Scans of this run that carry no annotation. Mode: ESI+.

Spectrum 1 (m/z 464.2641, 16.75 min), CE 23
mz	Intensity (%)
78.877	20
78.982	22
202.078	100
209.901	21
292.167	21
445.708	25

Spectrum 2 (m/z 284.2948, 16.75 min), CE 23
mz	Intensity (%)
202.078	1
284.295	100

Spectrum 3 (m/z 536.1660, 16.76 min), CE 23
mz	Intensity (%)
81.011	18
93.076	18
138.044	22
202.078	100
256.109	20
281.052	19
299.062	74
300.183	19
415.037	47
439.914	21

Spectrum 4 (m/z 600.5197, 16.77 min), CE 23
mz	Intensity (%)
66.907	31
202.078	100
362.950	36
529.313	38

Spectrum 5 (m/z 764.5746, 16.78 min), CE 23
mz	Intensity (%)
102.128	100
184.222	6
202.078	28
246.129	6
291.704	7
338.369	6
601.344	6
607.392	23
663.454	23
762.749	6

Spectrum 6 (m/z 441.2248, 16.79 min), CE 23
mz	Intensity (%)
202.077	2
441.225	100

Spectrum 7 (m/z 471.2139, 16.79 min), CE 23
mz	Intensity (%)
124.948	2
151.051	2
202.078	12
237.133	2
405.321	2
431.246	2
454.345	2
471.214	100

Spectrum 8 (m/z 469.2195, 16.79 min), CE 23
mz	Intensity (%)
142.826	3
202.078	11
418.159	3
469.219	100

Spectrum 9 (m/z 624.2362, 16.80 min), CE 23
mz	Intensity (%)
70.036	37
121.869	36
130.083	36
202.078	100
239.094	49
295.103	43
559.398	35

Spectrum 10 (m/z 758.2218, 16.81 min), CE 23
mz	Intensity (%)
202.078	18
221.085	17
239.095	22
281.051	43
299.062	100
355.070	38
359.028	40
415.036	32
429.089	67
503.107	67

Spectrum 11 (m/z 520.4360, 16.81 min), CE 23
mz	Intensity (%)
69.056	20
74.040	23
147.092	23
202.078	100

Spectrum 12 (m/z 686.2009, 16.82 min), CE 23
mz	Intensity (%)
202.078	27
355.071	32
356.069	18
357.068	35
359.027	29
361.027	22
429.088	44
430.090	40
431.087	100
686.199	17

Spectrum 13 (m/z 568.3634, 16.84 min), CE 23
mz	Intensity (%)
202.077	93
443.259	18
483.272	100

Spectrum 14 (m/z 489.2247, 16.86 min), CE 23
mz	Intensity (%)
118.035	1
143.977	1
202.077	2
249.114	1
352.369	1
377.189	2
400.987	1
418.997	1
433.251	2
489.225	100

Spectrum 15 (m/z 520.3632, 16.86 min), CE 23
mz	Intensity (%)
161.180	20
176.057	19
202.077	100
243.809	19

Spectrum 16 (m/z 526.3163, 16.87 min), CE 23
mz	Intensity (%)
89.060	12
107.967	24
137.015	11
175.218	10
202.078	48
327.201	18
396.667	10
418.005	10
441.223	100
509.089	10

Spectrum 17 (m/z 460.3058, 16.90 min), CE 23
mz	Intensity (%)
62.007	21
182.193	20
202.078	100
374.867	20

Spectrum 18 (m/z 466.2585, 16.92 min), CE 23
mz	Intensity (%)
58.920	29
97.124	32
107.967	39
177.011	27
179.974	28
198.244	27
202.078	100
261.228	27
381.166	59
407.062	27

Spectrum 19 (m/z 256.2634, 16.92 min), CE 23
mz	Intensity (%)
256.186	1
256.263	100

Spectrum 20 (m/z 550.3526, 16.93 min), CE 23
mz	Intensity (%)
65.068	20
101.892	23
151.074	21
202.078	100
223.839	20
379.996	21

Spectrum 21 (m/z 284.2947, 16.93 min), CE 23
mz	Intensity (%)
202.078	1
284.295	100

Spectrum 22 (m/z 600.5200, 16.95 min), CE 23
mz	Intensity (%)
95.072	23
202.078	100
203.082	43
356.822	24
469.995	26

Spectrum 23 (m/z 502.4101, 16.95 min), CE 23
mz	Intensity (%)
53.970	16
171.110	20
178.917	18
202.078	100
218.163	18
281.050	20
299.062	46
414.407	17
415.036	48

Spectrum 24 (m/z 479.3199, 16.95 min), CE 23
mz	Intensity (%)
77.066	18
128.913	20
165.103	21
202.078	100
244.010	18
397.394	18

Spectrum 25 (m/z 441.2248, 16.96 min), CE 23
mz	Intensity (%)
202.078	2
441.225	100

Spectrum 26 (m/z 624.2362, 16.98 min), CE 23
mz	Intensity (%)
97.909	26
154.802	21
202.078	100
424.843	28

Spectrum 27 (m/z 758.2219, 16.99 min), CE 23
mz	Intensity (%)
149.045	15
202.078	17
239.096	18
281.051	43
299.062	100
355.070	45
359.029	36
415.036	45
429.089	67
503.108	53

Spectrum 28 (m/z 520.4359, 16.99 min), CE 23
mz	Intensity (%)
57.963	23
81.998	24
202.078	100
382.135	21
403.939	22

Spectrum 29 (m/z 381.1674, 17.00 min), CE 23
mz	Intensity (%)
202.078	3
381.167	100

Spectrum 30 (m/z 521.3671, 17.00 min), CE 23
mz	Intensity (%)
95.905	32
202.078	100
260.959	29
265.913	31
273.301	31

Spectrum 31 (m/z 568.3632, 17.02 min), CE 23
mz	Intensity (%)
85.998	29
96.089	25
122.039	27
202.078	97
211.097	30
259.920	26
440.881	33
483.272	100

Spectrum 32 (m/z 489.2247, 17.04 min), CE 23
mz	Intensity (%)
58.961	1
59.938	1
150.873	1
157.037	1
202.078	3
222.004	1
433.250	1
450.158	1
489.225	100

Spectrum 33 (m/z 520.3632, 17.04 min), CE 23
mz	Intensity (%)
57.994	26
149.048	21
182.060	21
202.078	100
218.132	21

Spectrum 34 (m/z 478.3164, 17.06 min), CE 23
mz	Intensity (%)
96.859	20
121.910	20
202.078	100
203.082	26
212.808	23
369.227	19

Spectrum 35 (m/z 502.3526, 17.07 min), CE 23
mz	Intensity (%)
178.831	18
189.785	22
201.091	18
202.078	100
281.049	18
299.062	47
314.238	17
415.039	38
458.189	18

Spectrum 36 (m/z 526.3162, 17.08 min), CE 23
mz	Intensity (%)
107.967	23
114.122	9
133.086	18
180.823	10
202.078	32
253.095	10
327.200	29
414.448	10
427.156	10
441.224	100

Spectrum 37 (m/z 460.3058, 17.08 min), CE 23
mz	Intensity (%)
59.047	26
150.115	22
159.079	22
167.814	20
191.024	22
202.078	100
221.853	21
245.724	22
309.063	23
355.100	20

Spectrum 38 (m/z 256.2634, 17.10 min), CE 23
mz	Intensity (%)
256.186	1
256.263	100

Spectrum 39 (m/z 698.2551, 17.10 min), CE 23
mz	Intensity (%)
102.128	100
202.078	54
221.084	26
239.095	26
295.104	35
369.123	40
397.333	23
425.363	20
509.455	43
537.489	29

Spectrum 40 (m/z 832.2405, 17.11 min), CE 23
mz	Intensity (%)
153.088	6
202.078	21
221.084	13
239.095	15
281.052	11
299.062	30
341.017	6
355.070	100
415.037	11
429.090	8

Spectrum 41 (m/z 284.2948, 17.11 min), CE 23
mz	Intensity (%)
202.078	1
284.295	100

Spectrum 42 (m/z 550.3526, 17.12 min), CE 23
mz	Intensity (%)
115.003	24
202.078	100
214.820	23
534.282	24

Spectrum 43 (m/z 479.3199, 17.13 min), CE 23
mz	Intensity (%)
111.888	22
118.054	26
202.078	100
241.832	28
301.705	25

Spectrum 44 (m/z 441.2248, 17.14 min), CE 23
mz	Intensity (%)
202.078	1
441.225	100

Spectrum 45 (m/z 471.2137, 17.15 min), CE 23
mz	Intensity (%)
102.099	2
142.165	2
188.831	2
202.078	10
211.868	2
286.341	2
437.736	2
471.214	100

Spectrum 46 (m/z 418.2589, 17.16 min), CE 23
mz	Intensity (%)
110.039	21
115.879	19
132.128	17
202.078	100
337.817	18
373.073	19
418.259	28

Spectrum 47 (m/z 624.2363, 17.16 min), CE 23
mz	Intensity (%)
124.071	27
202.078	100
239.095	28
355.978	28
405.285	28
563.819	30

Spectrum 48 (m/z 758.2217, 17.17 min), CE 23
mz	Intensity (%)
202.078	20
221.085	18
239.095	18
281.051	36
299.062	100
355.070	51
359.029	41
415.036	41
429.089	65
503.107	65

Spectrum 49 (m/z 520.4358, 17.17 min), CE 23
mz	Intensity (%)
55.912	27
96.866	24
202.078	100
267.809	27
412.740	24

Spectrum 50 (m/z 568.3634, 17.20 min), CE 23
mz	Intensity (%)
73.973	25
75.889	33
100.094	25
165.993	23
202.077	100
457.117	26
483.272	89
531.805	23

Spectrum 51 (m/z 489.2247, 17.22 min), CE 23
mz	Intensity (%)
202.078	3
247.755	1
377.187	1
400.987	1
418.996	1
433.250	1
436.313	1
489.225	100

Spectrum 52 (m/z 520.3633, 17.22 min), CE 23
mz	Intensity (%)
120.855	24
202.078	100
205.900	20
217.981	19
235.922	20
401.327	22
439.364	21

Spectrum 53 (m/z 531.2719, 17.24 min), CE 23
mz	Intensity (%)
85.891	3
102.108	3
122.117	3
202.078	15
251.021	3
301.704	3
310.863	3
411.234	3
475.399	4
531.272	100

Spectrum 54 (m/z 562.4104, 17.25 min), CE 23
mz	Intensity (%)
96.115	20
202.077	100
239.933	24
324.280	21
328.377	25

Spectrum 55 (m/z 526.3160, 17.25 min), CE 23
mz	Intensity (%)
66.988	7
107.967	21
133.086	9
201.784	7
202.078	26
203.081	8
327.203	10
367.387	7
441.224	100
491.751	9

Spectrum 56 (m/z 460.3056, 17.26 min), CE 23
mz	Intensity (%)
74.917	17
82.945	27
108.149	17
180.097	20
188.015	16
202.078	100
218.101	18
229.994	21
324.798	18
434.143	20

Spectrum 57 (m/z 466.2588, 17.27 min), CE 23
mz	Intensity (%)
107.919	21
123.015	21
197.990	21
202.078	100
220.118	21
381.167	36
386.020	19
437.013	19

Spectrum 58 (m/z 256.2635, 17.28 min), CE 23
mz	Intensity (%)
256.186	1
256.263	100

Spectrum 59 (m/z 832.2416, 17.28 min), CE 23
mz	Intensity (%)
202.078	29
203.082	10
221.085	14
239.096	13
281.051	11
299.062	24
355.070	100
415.038	23
429.089	16
503.109	10

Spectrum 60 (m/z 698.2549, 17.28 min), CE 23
mz	Intensity (%)
102.128	100
202.078	93
221.085	27
239.094	30
295.103	52
324.926	19
369.122	40
490.522	19
509.458	34
537.485	25

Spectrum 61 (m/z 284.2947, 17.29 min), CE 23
mz	Intensity (%)
202.077	1
284.295	100

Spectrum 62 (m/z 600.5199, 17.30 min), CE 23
mz	Intensity (%)
80.924	19
194.184	19
202.078	100
358.431	22
394.345	19

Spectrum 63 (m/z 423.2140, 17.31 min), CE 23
mz	Intensity (%)
89.060	2
202.078	4
243.777	1
423.214	100

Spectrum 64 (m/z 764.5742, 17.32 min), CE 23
mz	Intensity (%)
102.128	100
130.977	5
145.002	4
188.184	4
202.078	21
310.186	4
607.392	10
663.455	18

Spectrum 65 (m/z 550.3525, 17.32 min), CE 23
mz	Intensity (%)
65.213	22
68.374	20
70.225	20
79.623	21
81.334	22
85.682	23
128.700	23
133.273	23
202.078	100

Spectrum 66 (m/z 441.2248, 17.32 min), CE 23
mz	Intensity (%)
202.078	2
441.225	100

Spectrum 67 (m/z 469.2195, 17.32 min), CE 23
mz	Intensity (%)
89.989	2
162.830	3
178.154	2
202.078	14
309.662	2
399.074	2
412.499	2
441.000	2
451.314	3
469.220	100

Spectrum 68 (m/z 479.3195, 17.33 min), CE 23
mz	Intensity (%)
52.918	17
55.928	20
139.915	19
182.968	20
202.078	100
222.106	24
332.233	19

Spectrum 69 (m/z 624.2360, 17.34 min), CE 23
mz	Intensity (%)
194.804	22
202.077	100
313.275	23
534.721	24

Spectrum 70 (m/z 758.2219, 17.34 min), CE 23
mz	Intensity (%)
202.078	13
221.085	16
239.096	18
281.051	31
299.062	100
355.070	43
359.029	28
415.037	40
429.089	52
503.107	58

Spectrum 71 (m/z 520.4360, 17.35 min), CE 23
mz	Intensity (%)
63.036	23
73.942	29
91.882	29
107.043	30
189.925	23
202.078	100
206.789	29
266.832	30

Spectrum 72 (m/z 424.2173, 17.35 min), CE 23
mz	Intensity (%)
76.069	3
79.112	3
89.060	4
202.078	15
275.199	3
424.218	100

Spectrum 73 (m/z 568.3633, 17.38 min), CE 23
mz	Intensity (%)
100.045	14
125.131	13
202.078	59
341.815	17
483.273	100

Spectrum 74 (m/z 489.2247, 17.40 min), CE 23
mz	Intensity (%)
151.006	1
180.100	1
202.078	3
208.233	1
209.908	1
320.701	1
377.187	1
400.984	1
489.225	100

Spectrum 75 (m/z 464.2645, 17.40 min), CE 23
mz	Intensity (%)
59.666	19
69.222	20
95.812	20
133.334	18
161.522	23
202.078	100
216.560	19
232.715	22
248.854	22
351.512	20

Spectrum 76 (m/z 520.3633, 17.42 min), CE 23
mz	Intensity (%)
67.978	23
75.898	23
140.046	27
180.142	23
201.936	27
202.078	100
289.347	26
425.472	27
445.398	26
501.764	25

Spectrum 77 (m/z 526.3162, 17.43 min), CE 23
mz	Intensity (%)
60.954	8
89.060	10
107.967	23
137.032	9
202.078	34
327.202	13
441.224	100
457.741	7

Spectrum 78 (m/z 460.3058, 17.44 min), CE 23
mz	Intensity (%)
55.050	17
58.993	18
70.046	18
82.945	19
202.078	100
246.301	17
460.309	27

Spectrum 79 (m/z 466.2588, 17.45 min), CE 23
mz	Intensity (%)
72.887	24
107.967	51
135.944	23
138.925	23
202.078	100
215.159	21
255.269	22
283.218	25
352.166	24
381.168	36

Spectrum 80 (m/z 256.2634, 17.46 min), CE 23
mz	Intensity (%)
256.186	1
256.263	100

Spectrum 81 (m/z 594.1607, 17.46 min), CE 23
mz	Intensity (%)
79.090	16
109.922	16
110.045	16
140.983	18
145.855	19
157.877	18
186.972	18
202.078	100
315.184	16
570.657	21

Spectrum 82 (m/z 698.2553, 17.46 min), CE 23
mz	Intensity (%)
102.128	100
202.078	55
221.085	26
225.043	17
239.095	43
295.104	28
369.123	30
397.333	19
427.962	17
509.457	43

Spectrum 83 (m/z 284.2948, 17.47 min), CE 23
mz	Intensity (%)
202.078	1
284.295	100

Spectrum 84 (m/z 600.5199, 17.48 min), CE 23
mz	Intensity (%)
73.941	27
133.086	29
153.081	23
180.784	22
202.078	100
246.002	25
344.677	22
392.445	22
396.062	20
400.749	20

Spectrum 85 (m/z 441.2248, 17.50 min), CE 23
mz	Intensity (%)
202.078	2
441.225	100

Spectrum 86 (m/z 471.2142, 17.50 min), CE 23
mz	Intensity (%)
111.972	2
173.094	2
202.078	10
203.081	2
389.897	2
405.320	3
471.214	100

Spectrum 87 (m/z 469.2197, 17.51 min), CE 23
mz	Intensity (%)
100.978	3
112.105	2
122.143	2
186.995	3
202.077	11
203.084	3
233.821	3
397.824	3
452.051	3
469.219	100

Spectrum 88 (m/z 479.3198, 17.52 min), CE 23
mz	Intensity (%)
64.977	18
161.914	19
202.077	100
334.127	21
334.902	18
382.822	19
414.772	17

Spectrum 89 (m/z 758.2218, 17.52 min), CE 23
mz	Intensity (%)
149.045	11
202.078	12
239.095	20
281.051	32
299.062	100
355.070	37
359.028	36
415.037	34
429.088	49
503.108	50

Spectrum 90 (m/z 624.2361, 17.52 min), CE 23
mz	Intensity (%)
84.061	23
174.892	25
202.078	100
291.689	24
295.103	41
298.750	20

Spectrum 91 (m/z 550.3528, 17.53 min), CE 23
mz	Intensity (%)
58.920	34
73.081	33
93.082	31
186.827	28
202.078	100
203.082	36
438.450	45

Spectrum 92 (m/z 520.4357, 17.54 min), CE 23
mz	Intensity (%)
73.037	24
97.910	21
167.898	20
202.078	100
203.082	24
323.981	23

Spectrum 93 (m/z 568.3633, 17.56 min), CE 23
mz	Intensity (%)
176.013	21
180.989	24
181.000	20
184.869	24
202.078	88
483.272	100

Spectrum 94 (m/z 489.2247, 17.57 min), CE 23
mz	Intensity (%)
52.068	1
89.068	1
131.021	1
202.078	3
203.083	1
344.412	1
377.190	1
387.712	1
433.250	1
489.225	100

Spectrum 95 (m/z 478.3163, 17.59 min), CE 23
mz	Intensity (%)
77.974	18
116.995	20
174.968	18
202.078	100
253.139	18

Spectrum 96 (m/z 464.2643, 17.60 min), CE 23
mz	Intensity (%)
76.053	39
92.996	34
154.997	37
202.078	100
247.851	39
352.337	35

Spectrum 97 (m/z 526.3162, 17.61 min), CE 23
mz	Intensity (%)
69.064	9
81.910	9
89.060	9
107.967	15
177.112	9
202.078	26
327.202	19
441.188	9
441.224	100
465.465	9

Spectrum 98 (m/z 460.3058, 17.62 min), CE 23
mz	Intensity (%)
80.072	23
82.945	22
108.058	21
202.078	100
337.828	21
423.213	24
435.169	24

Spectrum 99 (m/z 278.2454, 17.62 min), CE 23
mz	Intensity (%)
51.914	15
54.894	16
54.951	15
66.970	15
116.893	15
145.014	14
149.023	28
202.078	94
213.185	15
278.246	100

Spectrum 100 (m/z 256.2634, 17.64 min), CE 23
mz	Intensity (%)
256.186	1
256.263	100

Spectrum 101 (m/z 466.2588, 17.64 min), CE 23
mz	Intensity (%)
107.967	28
156.973	23
174.226	23
202.078	100
203.081	22
207.191	22
214.818	21
324.226	22
371.024	21
381.166	56

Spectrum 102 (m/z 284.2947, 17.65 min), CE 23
mz	Intensity (%)
202.078	1
284.295	100

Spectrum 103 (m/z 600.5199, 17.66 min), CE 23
mz	Intensity (%)
160.988	27
202.078	100
212.792	24
230.767	22
333.828	29
368.208	23
443.027	23
538.645	21

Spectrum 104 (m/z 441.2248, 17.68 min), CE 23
mz	Intensity (%)
202.078	1
441.225	100

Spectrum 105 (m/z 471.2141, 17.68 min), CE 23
mz	Intensity (%)
197.233	2
202.078	15
471.214	100

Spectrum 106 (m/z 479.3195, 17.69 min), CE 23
mz	Intensity (%)
75.911	21
119.947	22
156.828	19
159.193	19
181.789	19
202.078	100
222.107	21
239.933	20
243.176	23
415.254	21

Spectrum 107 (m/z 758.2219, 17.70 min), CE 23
mz	Intensity (%)
202.078	17
221.085	18
239.095	18
281.051	34
299.062	100
355.070	41
359.028	35
415.036	42
429.089	57
503.108	55

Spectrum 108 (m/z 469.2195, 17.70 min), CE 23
mz	Intensity (%)
149.900	2
167.870	2
193.912	2
202.078	11
250.902	3
308.155	3
316.972	2
323.074	2
469.220	100

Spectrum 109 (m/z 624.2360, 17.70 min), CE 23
mz	Intensity (%)
202.078	100
203.081	19
282.226	20
369.122	29
396.791	18
544.548	19

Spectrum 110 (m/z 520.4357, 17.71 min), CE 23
mz	Intensity (%)
73.057	26
102.123	23
150.026	18
157.183	19
188.956	23
202.078	100
286.711	26
452.870	22

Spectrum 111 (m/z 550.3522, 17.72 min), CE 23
mz	Intensity (%)
59.887	21
73.885	21
112.084	23
138.938	21
189.052	20
202.078	100
215.006	24
354.759	24
496.554	22

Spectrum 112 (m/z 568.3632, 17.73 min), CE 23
mz	Intensity (%)
143.890	17
164.088	14
202.078	58
278.737	19
377.998	15
483.272	100

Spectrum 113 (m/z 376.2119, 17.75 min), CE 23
mz	Intensity (%)
153.927	25
167.065	22
202.078	100
209.118	36
247.138	23
345.842	24
376.209	51

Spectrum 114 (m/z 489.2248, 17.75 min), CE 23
mz	Intensity (%)
59.953	1
140.151	1
199.888	1
201.821	1
202.078	2
377.186	1
433.249	1
489.225	100

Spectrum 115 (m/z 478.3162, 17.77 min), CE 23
mz	Intensity (%)
51.935	19
54.993	20
153.987	19
202.078	100
229.220	18
326.307	19
396.331	20
455.832	19

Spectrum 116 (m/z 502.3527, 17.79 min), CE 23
mz	Intensity (%)
167.055	31
202.078	100
202.954	26
203.082	37
235.025	29
281.053	29
299.062	67
383.415	29
415.038	45
463.287	27

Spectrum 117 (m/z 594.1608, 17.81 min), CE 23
mz	Intensity (%)
69.072	33
117.964	28
128.093	28
202.078	100
222.211	28
327.336	38
461.230	34
561.240	30

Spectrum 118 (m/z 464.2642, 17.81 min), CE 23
mz	Intensity (%)
67.930	24
107.114	23
202.078	100
314.152	21
326.667	22
393.768	24
402.834	22

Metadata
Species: Homo sapiens
Instrument: Thermo Orbitrap Exploris 240
Study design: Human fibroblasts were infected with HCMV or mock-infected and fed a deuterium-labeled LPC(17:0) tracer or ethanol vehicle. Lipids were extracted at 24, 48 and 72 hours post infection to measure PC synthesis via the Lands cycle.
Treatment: HCMV infection (TB40/E-GFP)
Material: cultured fibroblast cells
Strain: HFF-hTERT fibroblasts
Time: 24 hours post infection
This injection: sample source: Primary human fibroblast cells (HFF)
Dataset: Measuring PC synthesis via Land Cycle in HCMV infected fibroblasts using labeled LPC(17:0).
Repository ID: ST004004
